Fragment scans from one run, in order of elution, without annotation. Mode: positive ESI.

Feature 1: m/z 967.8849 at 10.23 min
494.5655; 100.0
495.5688; 80.7
495.2973; 58.2
496.3028; 23.0
496.5667; 19.8
967.8848; 13.7
497.3000; 11.5
830.8300; 8.8
378.8997; 8.5
536.3228; 8.2
474.3363; 8.0
524.3256; 8.0
500.3549; 7.7
288.9242; 7.6
494.6684; 7.6
269.1088; 7.4
692.8470; 7.4
834.9429; 7.4
362.9196; 7.3
832.8392; 7.3
539.1407; 6.9
749.8442; 6.9

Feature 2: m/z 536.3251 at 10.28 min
495.2973; 100.0
496.2985; 36.2
534.3420; 9.2
352.7895; 8.2
149.0467; 7.9
517.7576; 7.0
184.8909; 6.9
471.8314; 6.5
285.0083; 6.4
497.2934; 6.1
489.7944; 6.0
488.1571; 5.8
532.8431; 5.8
533.8268; 5.8
265.1483; 5.6
333.1230; 5.4
417.2395; 5.4
282.9084; 5.3
495.8802; 5.2
274.7987; 5.1
401.0119; 5.1
276.8383; 4.8

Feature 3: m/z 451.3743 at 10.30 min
451.3736; 100.0
413.2670; 14.3
259.0208; 2.5
391.1975; 2.5
301.1487; 2.4
375.0076; 2.4
381.2933; 2.4
336.8292; 2.3
430.8979; 2.3
431.2781; 2.3
151.0735; 2.2
446.7748; 2.1
320.8517; 2.0
340.9512; 2.0
196.2074; 2.0
398.3435; 2.0
448.4466; 2.0
449.2436; 2.0
449.4841; 1.9
360.8825; 1.8

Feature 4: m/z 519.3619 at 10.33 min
451.3734; 100.0
452.3779; 47.9
270.3153; 35.7
517.3694; 29.7
166.0884; 28.2
146.1123; 21.6
298.3053; 21.6
226.9516; 20.8
242.8457; 20.1
284.8216; 18.6
516.3577; 18.2
483.2166; 16.7
473.3024; 16.4
489.2733; 16.4
337.8461; 15.6
127.1416; 14.9
204.2057; 14.9
277.1812; 14.9
418.2754; 14.9
450.2956; 14.9
474.3235; 14.9
503.2711; 14.5

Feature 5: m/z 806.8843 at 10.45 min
494.5650; 100.0
495.5666; 40.5
430.9135; 12.4
226.9516; 11.2
495.3038; 10.7
492.5477; 7.8
362.9318; 7.6
158.9625; 7.5
497.5695; 5.8
537.7914; 5.5
349.9332; 5.3
115.0760; 5.1
147.1188; 5.1
696.8033; 4.9
736.5548; 4.9
760.7560; 4.9
496.5649; 4.8
281.2716; 4.4
318.3007; 4.4
424.7721; 4.4
464.8940; 4.4
146.1120; 4.3

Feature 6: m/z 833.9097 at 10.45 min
522.5924; 100.0
226.9510; 27.8
523.5994; 27.2
566.8840; 16.6
158.9602; 11.9
430.9108; 9.4
634.8779; 8.8
770.8309; 8.1
362.9251; 7.9
441.2952; 6.0
524.5986; 5.8
498.9074; 5.5
349.0215; 5.2
449.1763; 5.1
761.2172; 5.1
128.9500; 4.7
270.3245; 4.5
430.1465; 4.5
559.9915; 4.5
520.8168; 4.4
521.5848; 4.4
522.7810; 4.4

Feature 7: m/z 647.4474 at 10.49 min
647.4462; 100.0
226.9491; 14.8
335.1788; 10.7
334.3047; 8.6
391.2055; 6.5
362.9244; 5.7
451.3672; 4.5
645.4867; 4.5
207.0962; 4.4
242.9253; 4.3
291.1162; 4.2
566.9069; 4.1
614.3896; 4.1
614.8534; 4.1
485.3871; 4.0
447.9063; 3.6
147.1130; 3.5
313.2739; 3.5
336.1857; 3.5
203.8921; 3.5
535.9223; 3.5
383.8229; 3.4

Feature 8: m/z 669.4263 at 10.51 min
669.4283; 100.0
226.9507; 98.5
362.9245; 80.7
430.9158; 55.4
334.3071; 46.6
667.3112; 30.8
227.9497; 21.3
498.8979; 21.1
294.9395; 19.6
566.8944; 17.6
277.1752; 12.8
311.2915; 12.7
479.2892; 12.1
218.9223; 11.9
361.3313; 11.7
666.6718; 11.4
634.8717; 11.2
332.9203; 11.0
500.9053; 10.5
667.4252; 10.5
304.2751; 10.1
306.8897; 10.1

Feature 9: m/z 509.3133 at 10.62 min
509.3143; 100.0
507.3147; 8.5
506.5782; 8.4
423.5147; 5.1
328.8668; 5.1
184.8894; 5.0
469.1750; 4.9
146.1172; 4.8
226.9520; 4.7
306.8931; 4.6
506.0840; 4.5
441.3528; 4.3
443.9995; 4.3
353.2743; 4.2
507.5119; 4.2
270.3083; 4.1
319.1862; 4.1
414.7863; 4.0
241.2696; 3.9
439.1395; 3.9
464.1616; 3.9
396.3252; 3.7

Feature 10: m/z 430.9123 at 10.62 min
226.9505; 100.0
429.3713; 97.5
158.9627; 30.0
227.9541; 17.2
362.9241; 16.9
135.1089; 9.9
117.0684; 9.6
411.3730; 8.9
197.1374; 8.6
334.3033; 8.3
392.3135; 8.3
147.1134; 8.1
172.0616; 8.1
180.9859; 8.1
90.9780; 7.8
161.1231; 7.5
171.1125; 7.5
185.1301; 7.5
175.1430; 7.3
252.8727; 7.3
189.1574; 7.2
193.2001; 7.2

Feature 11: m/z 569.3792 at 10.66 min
226.9500; 100.0
569.3768; 61.2
362.9245; 52.3
430.9133; 44.3
158.9613; 34.7
227.9527; 15.7
113.9959; 11.3
540.1526; 11.3
498.8994; 11.2
566.6147; 9.5
337.9442; 9.3
532.8544; 9.1
135.0576; 8.8
282.1066; 8.8
362.1421; 8.8
524.3277; 8.1
129.0923; 8.0
505.2948; 8.0
547.3649; 8.0
567.3583; 8.0
236.1274; 7.8
455.8573; 7.8

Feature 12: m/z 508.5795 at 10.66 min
508.5784; 100.0
306.8887; 11.4
303.9355; 7.5
492.5533; 7.4
270.3127; 7.1
490.5278; 7.0
471.7856; 6.8
132.9861; 6.6
282.3172; 6.6
226.9570; 6.0
377.2928; 6.0
361.7899; 5.6
256.2541; 5.5
395.8051; 5.4
414.3109; 5.4
308.8917; 5.2
112.1082; 5.1
372.1761; 5.1
443.7508; 5.1
506.3736; 5.0
142.9557; 4.8
340.9218; 4.8

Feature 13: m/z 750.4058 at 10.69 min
709.3785; 100.0
711.3783; 46.5
710.3836; 42.1
712.3796; 19.7
750.4025; 6.4
693.3416; 4.9
713.3875; 4.1
746.8688; 3.4
653.3253; 2.8
695.3339; 2.8
746.8312; 2.8
694.3499; 2.6
654.3178; 2.6
320.8594; 2.3
696.3742; 2.3

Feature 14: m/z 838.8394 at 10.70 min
226.9493; 100.0
566.8889; 33.6
158.9622; 30.8
702.8641; 22.9
362.9264; 20.8
430.9168; 18.0
703.8684; 16.7
770.8490; 16.7
158.9921; 10.3
360.3226; 10.1
690.8107; 10.0
757.7066; 9.4
157.9961; 9.3
364.9429; 9.1
793.7598; 9.1
291.1810; 8.9
780.2695; 8.7
174.9292; 8.5
296.9495; 8.5
413.2584; 8.5
487.3020; 8.4
497.3712; 8.0

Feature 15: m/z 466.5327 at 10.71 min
466.5330; 100.0
226.9580; 3.7
396.1936; 2.2
158.9640; 1.9
197.1985; 1.9
243.2845; 1.8
215.2646; 1.8
214.2525; 1.7
363.3403; 1.7
425.0184; 1.7
230.0562; 1.6
241.8940; 1.6
270.9926; 1.6
406.3730; 1.6
363.9400; 1.5
214.2205; 1.4
464.3536; 1.4
406.3365; 1.4
463.7405; 1.3
320.8662; 1.3
422.3391; 1.3
425.3262; 1.3

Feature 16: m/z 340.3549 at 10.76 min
340.3553; 100.0
338.3405; 19.8
268.2929; 6.1
206.0521; 5.9
128.1058; 5.6
97.0650; 5.5
221.1147; 4.9
271.9593; 4.9
303.3086; 4.9
323.1656; 4.7
322.3181; 4.6
192.1301; 4.4
337.3401; 4.0
163.9146; 3.7
184.8804; 3.6
226.9417; 3.6
236.0261; 3.6
257.2838; 3.6
283.1233; 3.5
304.3064; 3.5
323.7885; 3.4
337.9399; 3.3

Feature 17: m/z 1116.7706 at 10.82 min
569.3771; 100.0
570.3718; 43.6
226.9506; 19.4
362.9208; 15.3
538.7971; 11.9
813.7167; 11.7
432.9242; 10.4
822.3126; 10.2
457.2557; 10.1
571.3815; 10.1
242.9301; 9.9
610.4544; 9.7
721.1266; 9.7
846.8357; 9.7
582.4042; 9.3
772.8525; 9.3
431.9184; 9.1
458.2609; 9.1
345.1349; 8.9
1046.7504; 8.8
200.9471; 8.6
473.1089; 8.6

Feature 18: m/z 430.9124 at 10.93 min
226.9767; 100.0
158.9795; 18.3
362.9731; 11.3
429.3604; 9.8
252.9128; 7.9
346.8324; 7.3
230.1329; 6.8
184.9072; 6.6
411.4085; 6.6
428.2764; 6.2
428.4041; 5.7
294.9745; 5.6
428.3258; 5.5
227.9747; 5.0
311.3196; 5.0
384.9200; 5.0
165.1049; 4.8

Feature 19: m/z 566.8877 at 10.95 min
362.9626; 100.0
430.9613; 78.4
226.9752; 70.5
158.9808; 34.3
294.9696; 26.9
227.9778; 12.4
498.9277; 10.9
545.9201; 10.2
363.9649; 9.5
564.6739; 9.5
270.3106; 9.0
532.3968; 9.0
426.3489; 8.7
363.0260; 8.5
298.9503; 8.3
444.8807; 8.2
563.3864; 8.2
228.9799; 8.0
295.1454; 8.0
295.9729; 8.0
564.4877; 7.8
301.0979; 7.7

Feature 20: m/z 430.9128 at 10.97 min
226.9733; 100.0
158.9793; 28.7
362.9628; 10.4
429.3651; 10.1
159.0026; 8.3
184.9094; 6.7
320.8982; 6.3
428.2781; 6.1
294.9634; 5.2
177.1847; 5.1
235.1531; 4.8
250.8989; 4.7
429.3334; 4.2
212.1300; 3.5
157.8752; 3.4
165.1014; 3.3
227.9779; 3.2
428.3810; 3.2
158.8370; 3.1
321.9061; 3.1
216.0764; 3.0
252.8987; 3.0

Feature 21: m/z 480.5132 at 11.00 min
480.5139; 100.0
441.2950; 58.0
228.2292; 26.8
256.2609; 23.7
284.2970; 10.1
442.3039; 8.4
457.8266; 7.3
228.2601; 6.9
478.2750; 6.6
135.0043; 6.1
477.2352; 6.1
138.1210; 5.9
277.1804; 5.7
246.9971; 5.6
200.9529; 5.4
477.3178; 5.3
225.9984; 5.2
313.3327; 5.2
443.3077; 5.2
158.9581; 5.0
312.3168; 4.9
243.9349; 4.8

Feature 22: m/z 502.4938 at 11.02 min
320.8952; 100.0
184.9081; 88.0
500.5764; 88.0
456.8885; 86.8
226.9740; 74.7
403.3777; 74.7
215.1250; 71.1
262.1376; 67.5
185.9130; 66.3
448.4468; 66.3
500.2942; 63.9
228.9840; 62.7
298.0332; 61.5
390.8948; 61.5
500.4063; 61.5
362.9861; 59.0
499.4152; 59.0
432.4307; 56.7
394.3854; 55.4
434.4198; 54.3
334.3076; 53.0
134.1097; 51.8

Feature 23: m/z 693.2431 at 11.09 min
693.2430; 100.0
633.2155; 13.4
691.4593; 12.0
657.2592; 11.3
420.8764; 9.6
226.9460; 8.3
603.3161; 7.7
362.9229; 7.6
690.7828; 7.5
164.1086; 7.0
531.2216; 7.0
542.3288; 6.8
661.2045; 6.8
177.0548; 6.4
497.1936; 6.4
539.7870; 6.4
691.0984; 6.2
272.3111; 5.9
284.8215; 5.9
548.2763; 5.9
575.2795; 5.9
502.2306; 5.8

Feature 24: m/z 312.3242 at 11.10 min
312.3231; 100.0
310.1372; 11.4
213.1147; 9.2
243.9382; 7.1
296.2297; 6.6
310.3205; 6.6
226.9721; 5.8
107.9663; 5.3

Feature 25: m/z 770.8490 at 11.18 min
226.9506; 100.0
498.8992; 49.0
430.9099; 40.2
566.8875; 30.3
158.9626; 22.9
634.8746; 22.0
362.9239; 20.6
499.8961; 12.4
441.3076; 10.1
294.9459; 9.0
635.8827; 8.9
704.6119; 8.7
716.3184; 8.6
364.9474; 8.4
705.6246; 8.3
706.2962; 8.0
230.9168; 7.9
554.5632; 7.7
430.9565; 7.6
342.2454; 7.4
500.9019; 7.4
108.0878; 7.3

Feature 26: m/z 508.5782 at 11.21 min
508.5794; 100.0
506.4707; 14.2
226.9518; 9.8
442.3163; 8.7
441.3018; 7.6
277.1865; 6.6
226.9775; 5.6
395.2896; 5.6
441.2543; 5.6
505.5128; 5.4
256.2997; 5.3
438.2617; 5.3
435.1421; 5.2
284.1623; 5.1
483.3193; 5.1
506.5284; 5.1
270.3171; 5.0
318.8077; 5.0
434.3910; 5.0
252.8777; 4.9
254.2850; 4.9
284.2931; 4.9

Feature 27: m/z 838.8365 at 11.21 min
226.9503; 100.0
566.8885; 26.7
702.8505; 13.7
430.9138; 12.4
498.8972; 8.7
362.9240; 8.5
158.9649; 8.1
838.8407; 7.9
543.0878; 7.2
485.3386; 6.2
242.9240; 5.9
582.1777; 5.8
702.6981; 5.8
352.8947; 5.7
499.9032; 5.7
518.9138; 5.7
716.7922; 5.7
141.0863; 5.6
674.6868; 5.6
156.9666; 5.3
457.3149; 5.3
635.8718; 5.3

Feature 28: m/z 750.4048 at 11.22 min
709.3757; 100.0
710.3833; 25.6
711.3728; 17.6
226.9479; 15.2
750.3976; 10.6
712.3734; 9.1
158.9601; 8.7
747.8493; 8.6
106.9506; 6.7
655.3165; 6.1
748.8546; 6.1
713.3819; 5.6
216.9229; 5.5
439.5084; 4.9
668.4765; 4.9
210.1376; 4.7
547.8293; 4.5
157.0963; 4.4
703.9438; 4.4
709.4714; 4.4
660.6210; 4.3
494.5463; 4.2

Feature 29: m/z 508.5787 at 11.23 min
508.5802; 100.0
441.3022; 11.6
506.4673; 11.0
226.9529; 6.7
251.1942; 4.3
284.3477; 4.3
257.1471; 4.1
389.8446; 3.9
456.4101; 3.8
467.3434; 3.8
490.7837; 3.6
329.9389; 3.5
434.4503; 3.5
254.2794; 3.5
321.2977; 3.4
184.8917; 3.2
471.0944; 3.2
225.2602; 3.1
505.4963; 3.1
445.4213; 3.0
468.3164; 3.0
443.2187; 2.9

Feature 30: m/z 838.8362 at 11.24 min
226.9503; 100.0
702.8720; 45.4
634.8769; 30.4
566.8843; 26.0
158.9622; 25.8
430.9125; 24.5
227.9492; 24.0
362.9205; 14.5
566.8922; 14.3
441.2910; 11.5
770.8295; 11.3
498.9019; 10.2
550.6110; 9.9
770.8643; 9.7
411.4114; 9.0
771.7974; 8.6
410.8706; 8.2
444.2963; 8.2
494.5654; 8.2
795.7687; 8.2
704.8734; 8.1
434.8882; 7.7

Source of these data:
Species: Cyanobacteria
Instrument: maXis
Preparation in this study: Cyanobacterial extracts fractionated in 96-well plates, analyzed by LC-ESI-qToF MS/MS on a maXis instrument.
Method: LC-ESI-qToF MS/MS, maXis
Project: Cyanobacteria
